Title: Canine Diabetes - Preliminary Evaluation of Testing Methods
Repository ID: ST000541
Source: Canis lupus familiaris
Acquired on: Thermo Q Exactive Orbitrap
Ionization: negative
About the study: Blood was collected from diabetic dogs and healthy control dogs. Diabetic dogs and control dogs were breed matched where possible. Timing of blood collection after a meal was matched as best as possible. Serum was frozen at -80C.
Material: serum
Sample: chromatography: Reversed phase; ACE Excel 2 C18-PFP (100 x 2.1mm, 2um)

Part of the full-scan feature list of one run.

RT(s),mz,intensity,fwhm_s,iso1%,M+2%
136,257.028,7.7e4,2,-,-
137,139.001,9.0e4,3,-,-
137,73.029,2.8e5,6,-,-
137,99.009,1.2e5,5,-,-
137,88.899,1.2e5,3,-,-
137,243.048,1.3e5,3,-,-
138,278.055,1.7e5,3,7,-
138,378.079,1.4e5,3,17,-
138,332.073,6.3e5,3,12,2
138,288.084,5.5e5,3,11,-
138,346.125,2.0e5,3,17,-
138,300.985,8.6e4,5,-,-
138,88.965,2.4e5,7,-,-
138,229.069,6.3e5,3,12,-
138,232.998,5.6e5,5,7,4
138,215.073,3.2e5,3,10,-
138,291.040,2.1e5,3,-,-
138,162.995,1.0e5,5,-,-
138,222.969,8.6e4,4,-,-
138,246.955,7.5e4,4,-,-
139,160.999,2.9e5,4,-,-
139,202.964,1.4e5,4,-,-
139,320.977,1.2e5,4,-,-
139,214.077,8.8e4,3,-,-
139,232.903,2.9e5,188,-,-
139,101.024,2.9e5,6,4,-
139,276.988,2.6e5,4,-,-
139,143.032,1.7e5,4,-,-
139,89.011,1.5e5,2,-,-
139,193.010,8.5e4,4,-,-
139,88.901,8.2e4,3,-,-
139,172.031,8.0e4,4,-,-
140,239.015,9.1e4,4,-,-
140,100.988,1.4e5,2,-,-
141,89.009,2.2e5,2,-,-
142,89.075,1.2e5,3,-,-
142,145.062,4.2e5,4,7,-
142,102.056,2.0e5,4,-,-
144,89.024,6.0e5,55,-,-
145,88.899,9.9e4,3,-,-
